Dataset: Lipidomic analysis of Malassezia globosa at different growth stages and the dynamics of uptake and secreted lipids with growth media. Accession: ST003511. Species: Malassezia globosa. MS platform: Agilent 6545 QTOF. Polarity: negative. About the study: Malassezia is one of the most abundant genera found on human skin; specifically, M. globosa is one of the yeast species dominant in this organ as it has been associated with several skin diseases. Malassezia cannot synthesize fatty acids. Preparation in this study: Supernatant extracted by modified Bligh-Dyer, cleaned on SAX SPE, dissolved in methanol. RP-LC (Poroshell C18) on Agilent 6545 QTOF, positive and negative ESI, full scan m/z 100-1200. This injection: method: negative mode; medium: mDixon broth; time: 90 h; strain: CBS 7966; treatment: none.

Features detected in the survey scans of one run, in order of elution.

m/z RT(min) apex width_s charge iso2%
146.012 6.08 1.2e3 4 - -
149.004 6.08 9.7e2 4 - -
339.328 6.09 9.4e2 5 - -
176.020 6.13 1.1e3 3 - -
955.971 6.14 1.8e3 49 - -
232.013 6.14 1.6e3 8 - -
326.190 6.15 1.0e3 3 - -
189.023 6.16 8.7e2 5 - -
174.007 6.18 2.0e3 2 - -
206.015 6.20 8.7e2 10 - -
203.035 6.20 9.4e2 7 - -
245.029 6.20 8.6e2 4 - -
253.218 6.22 1.1e3 2 - -
185.010 6.25 8.7e2 3 - -
247.025 6.26 1.4e3 15 - -
177.017 6.26 1.0e3 5 - -
983.992 6.26 1.1e3 8 - -
129.021 6.29 1.3e3 16 - -
201.023 6.31 1.7e3 9 - -
147.009 6.32 1.2e3 9 - -
155.874 6.33 9.2e2 4 - -
177.016 6.34 1.0e3 4 - -
186.007 6.35 1.5e3 5 - -
191.016 6.35 1.4e3 3 - -
146.012 6.35 1.1e3 6 - -
248.025 6.36 1.9e3 17 - -
223.022 6.36 9.5e2 3 - -
105.017 6.36 2.0e3 5 - -
223.798 6.40 1.0e3 9 - -
119.025 6.41 1.3e3 1 - -
265.148 6.42 9.6e2 7 - -
429.268 6.43 1.0e3 6 - -
299.261 6.43 9.6e2 3 - -
139.007 6.43 1.3e3 3 - -
165.041 6.43 8.9e2 4 - -
293.179 6.44 1.7e3 5 - -
409.279 6.44 1.6e3 3 1 -
109.041 6.44 1.6e3 5 - -
423.297 6.44 1.2e3 2 1 -
395.263 6.44 9.1e2 3 - -
309.175 6.44 8.7e2 4 - -
421.228 6.44 1.4e3 3 - -
417.323 6.44 8.6e2 6 - -
239.060 6.45 1.6e3 4 - -
223.028 6.45 1.3e3 3 - -
326.188 6.45 1.1e3 10 - -
121.040 6.45 9.4e2 2 - -
489.279 6.45 8.7e2 3 - -
107.025 6.46 1.2e3 5 - -
247.025 6.51 1.8e3 8 - -
189.023 6.54 8.8e2 2 - -
207.010 6.54 1.1e3 9 - -
220.027 6.55 1.2e3 9 - -
129.021 6.56 1.7e3 7 - -
299.260 6.56 1.3e3 3 - -
160.008 6.56 1.1e3 5 - -
193.011 6.57 8.9e2 2 - -
219.028 6.57 1.5e3 7 - -
983.991 6.57 9.2e2 10 - -
103.002 6.59 1.4e3 2 - -
121.041 6.59 8.9e2 3 - -
235.023 6.59 9.4e2 12 - -
113.003 6.64 1.7e3 4 - -
105.017 6.66 1.7e3 10 - -
488.317 6.66 9.4e2 4 - -
482.260 6.66 1.0e3 2 - -
239.059 6.67 9.9e2 5 - -
174.828 6.67 1.4e3 5 - -
263.035 6.68 1.1e3 4 - -
241.218 6.70 9.8e2 4 - -
255.234 6.72 1.9e3 8 - -
176.019 6.72 1.4e3 2 - -
233.029 6.72 9.7e2 6 - -
119.025 6.74 9.3e2 5 - -
262.039 6.74 1.3e3 7 - -
160.009 6.74 1.0e3 5 - -
235.023 6.76 1.3e3 3 - -
1036.996 6.76 9.1e2 7 - -
969.006 6.77 9.3e2 9 - -
245.029 6.77 9.2e2 6 - -
246.026 6.77 1.5e3 22 - -
128.998 6.79 9.8e2 7 - -
174.024 6.80 1.7e3 5 - -
161.004 6.82 1.4e3 3 - -
488.315 6.84 1.0e3 5 - -
279.233 6.84 1.2e3 7 - -
312.173 6.86 8.7e2 5 - -
112.006 6.87 1.4e3 3 - -
177.016 6.87 9.8e2 6 - -
143.901 6.89 1.7e3 2 - -
104.997 6.89 1.5e3 3 - -
128.999 6.89 1.1e3 4 - -
159.022 6.89 1.0e3 4 - -
113.002 6.90 1.4e3 6 - -
234.026 6.90 1.3e3 17 - -
104.021 6.92 8.8e2 5 - -
267.233 6.93 1.0e3 2 - -
451.293 6.94 9.4e2 7 - -
284.268 6.95 1.3e3 3 - -
159.032 6.96 9.3e2 5 - -
218.031 6.97 1.5e3 18 - -
186.007 6.99 1.5e3 11 - -
661.508 6.99 1.3e3 3 - -
109.041 7.00 1.3e3 3 - -
248.025 7.00 1.9e3 21 - -
232.013 7.01 1.9e3 24 - -
177.016 7.01 9.2e2 4 - -
129.021 7.02 2.0e3 18 - -
329.251 7.02 1.1e3 2 - -
284.270 7.02 1.0e3 2 - -
206.014 7.03 1.0e3 5 - -
488.313 7.03 1.7e3 8 1 -
148.008 7.03 1.2e3 6 - -
116.026 7.04 1.2e3 3 - -
146.012 7.05 1.6e3 9 - -
103.002 7.05 1.5e3 6 - -
231.011 7.05 1.3e3 3 - -
218.015 7.06 9.4e2 6 - -
218.929 7.07 1.4e3 3 - -
156.014 7.07 9.1e2 5 - -
201.023 7.07 2.0e3 8 - -
264.966 7.07 9.8e2 2 - -
160.009 7.07 9.2e2 7 - -
293.179 7.08 1.2e3 5 - -
107.025 7.08 1.2e3 2 - -
159.021 7.08 9.5e2 7 - -
177.003 7.08 8.7e2 1 - -
149.004 7.10 1.1e3 8 - -
221.024 7.10 9.2e2 6 - -
193.012 7.13 9.1e2 8 - -
186.007 7.13 1.4e3 11 - -
175.021 7.15 1.6e3 16 - -
247.023 7.16 1.2e3 3 - -
207.010 7.16 1.2e3 4 - -
339.328 7.17 8.8e2 7 - -
161.004 7.17 1.2e3 4 - -
173.011 7.18 1.2e3 10 - -
220.028 7.18 1.0e3 11 - -
107.025 7.19 1.3e3 3 - -
247.025 7.20 1.3e3 27 - -
451.294 7.21 1.2e3 2 - -
177.016 7.22 9.3e2 5 - -
262.038 7.23 1.1e3 9 - -
231.014 7.23 9.8e2 5 - -
983.992 7.26 1.1e3 5 - -
134.895 7.26 9.0e2 5 - -
132.013 7.26 1.7e3 11 - -
206.014 7.26 1.2e3 3 - -
247.023 7.27 1.5e3 2 - -
515.323 7.28 1.6e3 27 - -
109.041 7.30 1.3e3 5 - -
284.268 7.30 1.1e3 6 - -
416.324 7.31 1.4e3 2 - -
299.027 7.31 8.6e2 6 - -
471.382 7.31 1.0e3 8 - -
746.616 7.32 1.9e3 4 - -
361.238 7.32 1.7e3 2 - -
132.923 7.32 1.6e3 4 - -
463.327 7.32 1.1e3 4 - -
382.237 7.32 9.2e2 3 - -
442.250 7.32 2.0e3 3 - -
275.169 7.32 2.0e3 3 - -
457.299 7.32 2.0e3 4 1 -
481.334 7.32 1.7e3 5 - -
449.311 7.32 1.7e3 3 - -
489.278 7.32 1.6e3 5 - -
623.493 7.32 1.5e3 3 - -
353.201 7.32 1.4e3 3 - -
190.019 7.32 1.4e3 4 - -
639.503 7.32 1.4e3 3 1 -
430.268 7.32 1.3e3 2 - -
435.296 7.32 1.2e3 4 - -
356.163 7.32 1.2e3 4 - -
103.002 7.32 1.1e3 3 - -
384.247 7.32 1.0e3 4 - -
475.325 7.32 1.0e3 4 - -
370.300 7.32 9.4e2 3 - -
482.338 7.32 9.2e2 4 - -
471.295 7.32 9.1e2 4 - -
483.239 7.32 9.0e2 2 - -
344.250 7.32 8.8e2 2 - -
371.244 7.32 8.7e2 4 - -
451.294 7.33 2.0e3 4 1 31
429.268 7.33 1.9e3 3 - -
1199.930 7.33 1.9e3 2 1 -
341.232 7.33 1.9e3 3 - -
429.249 7.33 1.8e3 3 - -
327.235 7.33 1.8e3 2 - -
117.001 7.33 1.8e3 3 - -
431.264 7.33 1.7e3 2 - -
385.244 7.33 1.7e3 2 - -
147.009 7.33 1.7e3 2 - -
665.463 7.33 1.7e3 3 1 -
321.212 7.33 1.7e3 3 - -
425.259 7.33 1.7e3 3 - -
428.251 7.33 1.6e3 2 - -
397.228 7.33 1.6e3 3 - -
667.499 7.33 1.5e3 2 - -
1198.930 7.33 1.5e3 2 - -
837.721 7.33 1.5e3 2 1 -
355.160 7.33 1.5e3 4 - -
191.016 7.33 1.5e3 3 - -
443.300 7.33 1.4e3 3 - -
473.285 7.33 1.3e3 5 1 -
342.251 7.33 1.3e3 2 - -
456.263 7.33 1.2e3 3 - -
343.249 7.33 1.2e3 4 - -
340.236 7.33 1.1e3 2 - -
469.287 7.33 1.1e3 3 - -
692.477 7.33 1.1e3 2 - -
369.247 7.33 1.1e3 3 - -
412.258 7.33 1.0e3 3 - -
664.466 7.33 9.6e2 2 - -
681.530 7.33 9.5e2 2 - -
403.253 7.33 9.2e2 2 - -
368.249 7.33 9.0e2 2 - -
835.708 7.33 9.0e2 2 1 -
105.017 7.33 1.9e3 4 - -
473.280 7.33 1.8e3 3 1 -
430.252 7.33 1.7e3 4 - -
473.311 7.33 1.7e3 4 - -
582.481 7.33 1.5e3 3 - -
465.305 7.33 1.4e3 3 - -
303.202 7.33 1.3e3 3 - -
104.997 7.33 1.2e3 3 - -
441.254 7.33 1.2e3 3 - -
432.261 7.33 1.1e3 2 - -
421.279 7.33 1.1e3 4 - -
653.492 7.33 1.1e3 2 1 -
443.350 7.33 9.4e2 6 - -
693.477 7.34 2.0e3 2 - -
452.329 7.34 1.6e3 4 - -
381.248 7.34 1.4e3 4 - -
143.901 7.34 1.4e3 9 - -
459.294 7.34 1.4e3 3 - -
372.246 7.34 1.4e3 3 - -
313.219 7.34 1.3e3 4 - -
313.166 7.34 1.1e3 3 - -
365.238 7.34 1.0e3 2 - -
442.304 7.34 1.0e3 3 - -
472.314 7.34 9.8e2 3 - -
239.096 7.35 1.3e3 3 - -
533.458 7.35 1.1e3 4 - -
565.381 7.36 1.3e3 2 - -
165.041 7.37 1.6e3 2 - -
410.329 7.37 1.2e3 6 - -
461.332 7.37 9.3e2 2 - -
104.021 7.38 1.4e3 6 - -
253.218 7.38 1.0e3 5 - -
418.326 7.38 1.0e3 3 - -
175.021 7.40 1.4e3 8 - -
119.025 7.40 1.1e3 5 - -
231.012 7.41 1.1e3 6 - -
247.061 7.41 9.7e2 2 - -
130.040 7.41 8.9e2 5 - -
147.009 7.41 1.6e3 6 - -
331.265 7.43 9.5e2 4 - -
129.021 7.43 1.4e3 7 - -
530.322 7.45 8.7e2 7 - -
172.830 7.45 1.4e3 9 - -
247.024 7.46 1.2e3 8 - -
187.004 7.47 1.8e3 5 - -
125.899 7.47 1.8e3 2 - -
248.025 7.47 1.6e3 7 - -
156.014 7.47 9.5e2 4 - -
113.003 7.48 1.4e3 8 - -
174.024 7.48 1.2e3 7 - -
146.013 7.48 1.1e3 3 - -
232.013 7.48 1.6e3 5 - -
249.021 7.48 1.5e3 8 - -
186.007 7.48 1.4e3 6 - -
514.325 7.49 1.8e3 7 - -
201.022 7.49 1.7e3 5 - -
174.828 7.49 8.9e2 10 - -
247.062 7.49 9.4e2 4 - -
123.902 7.51 1.6e3 10 - -
235.024 7.51 9.9e2 9 - -
485.274 7.51 1.7e3 6 1 -
349.237 7.53 1.4e3 3 - -
299.027 7.53 1.3e3 3 - -
282.284 7.53 1.3e3 4 - -
416.326 7.53 1.2e3 5 - -
297.155 7.53 1.2e3 3 - -
415.324 7.53 1.1e3 4 - -
415.268 7.53 1.0e3 3 - -
489.279 7.53 1.0e3 4 - -
381.232 7.53 8.9e2 4 - -
409.280 7.54 1.7e3 2 - -
109.041 7.54 1.5e3 5 - -
439.272 7.54 1.1e3 4 - -
297.048 7.54 1.1e3 3 - -
369.264 7.54 8.9e2 3 - -
421.228 7.54 1.5e3 4 - -
451.294 7.54 1.4e3 4 - -
221.154 7.54 1.3e3 2 - -
410.329 7.54 1.2e3 3 - -
418.325 7.54 1.2e3 3 - -
412.259 7.54 9.2e2 3 - -
265.148 7.55 1.6e3 3 - -
327.255 7.55 1.3e3 2 - -
395.264 7.55 1.1e3 3 - -
337.207 7.55 1.0e3 5 - -
481.334 7.55 9.9e2 3 - -
585.487 7.55 8.7e2 2 - -
384.252 7.55 8.6e2 3 - -
413.255 7.56 1.7e3 3 - -
635.152 7.56 1.3e3 3 1 56
373.047 7.56 1.0e3 3 - -
725.642 7.56 9.0e2 3 - -
484.278 7.56 1.8e3 6 - -
149.008 7.56 1.4e3 4 - -
225.008 7.56 1.0e3 3 - -
132.015 7.57 1.5e3 9 - -
457.260 7.57 1.4e3 5 - -
115.920 7.57 1.3e3 6 - -
468.265 7.57 1.1e3 4 - -
469.262 7.58 1.3e3 7 1 -
488.315 7.58 1.0e3 2 - -
174.024 7.59 1.3e3 4 - -
262.039 7.59 1.4e3 2 - -
128.998 7.59 1.1e3 3 - -
516.324 7.59 1.0e3 2 - -
531.319 7.60 1.3e3 3 - -
206.015 7.61 1.0e3 8 - -
143.901 7.62 1.9e3 4 - -
231.012 7.62 9.2e2 9 - -
156.014 7.62 1.2e3 9 - -
146.012 7.63 1.3e3 9 - -
218.031 7.64 1.3e3 14 - -
245.030 7.66 1.0e3 4 - -
161.004 7.66 8.8e2 6 - -
193.010 7.66 8.7e2 2 - -
443.350 7.68 9.1e2 7 - -
220.027 7.68 1.3e3 2 - -
160.009 7.68 8.9e2 4 - -
104.021 7.69 1.0e3 4 - -
489.314 7.69 9.4e2 10 - -
235.023 7.69 9.1e2 12 - -
457.263 7.71 8.7e2 10 - -
510.362 7.74 1.7e3 3 1 -
233.029 7.74 8.8e2 3 - -
218.014 7.75 9.9e2 6 - -
149.004 7.76 1.2e3 6 - -
218.928 7.77 1.3e3 3 - -
263.036 7.77 9.3e2 6 - -
116.025 7.77 1.9e3 2 - -
219.029 7.77 1.7e3 9 - -
269.250 7.77 1.5e3 4 - -
221.024 7.78 9.8e2 18 - -
161.005 7.79 1.1e3 15 - -
136.863 7.80 1.4e3 2 - -
307.265 7.80 9.6e2 4 - -
177.003 7.81 9.8e2 3 - -
176.005 7.81 9.6e2 4 - -
499.310 7.82 9.5e2 7 - -
457.300 7.82 1.6e3 4 - -
177.002 7.82 1.1e3 8 - -
182.989 7.83 1.9e3 10 - -
471.296 7.83 8.9e2 5 - -
132.923 7.84 1.4e3 3 - -
762.603 7.86 1.2e3 6 1 -
168.836 7.87 1.4e3 11 - -
175.021 7.88 2.0e3 5 - -
128.001 7.88 1.0e3 3 - -
112.007 7.88 1.3e3 9 - -
813.602 7.88 9.2e2 18 - -
177.016 7.90 9.2e2 2 - -
725.644 7.91 1.5e3 10 - -
383.318 7.91 1.0e3 5 - -
134.895 7.92 1.1e3 2 - -
128.998 7.92 8.7e2 3 - -
103.002 7.93 1.7e3 8 - -
262.039 7.94 8.7e2 8 - -
747.618 7.96 1.2e3 19 - -
231.014 7.96 1.2e3 4 - -
585.252 7.96 9.6e2 4 - -
558.331 7.98 1.0e3 4 - -
217.035 7.98 9.8e2 3 - -
269.250 7.99 2.0e3 4 - -
104.997 8.01 1.5e3 3 - -
169.834 8.01 9.0e2 3 - -
172.831 8.01 1.7e3 15 - -
129.021 8.03 1.6e3 7 - -
710.153 8.03 1.1e3 2 - -
230.014 8.04 1.1e3 6 - -
159.020 8.04 1.0e3 4 - -
173.010 8.04 9.0e2 5 - -
219.029 8.05 1.9e3 4 - -
337.207 8.06 1.0e3 3 - -
687.523 8.07 1.4e3 3 - -
246.027 8.07 1.4e3 12 - -
955.972 8.08 1.9e3 17 - -
221.025 8.09 9.0e2 7 - -
249.021 8.10 2.0e3 10 - -
107.026 8.10 9.7e2 2 - -
161.004 8.10 1.3e3 14 - -
156.014 8.12 1.3e3 3 - -
709.152 8.14 1.2e3 17 - -
230.014 8.15 9.3e2 3 - -
669.512 8.15 1.5e3 3 1 -
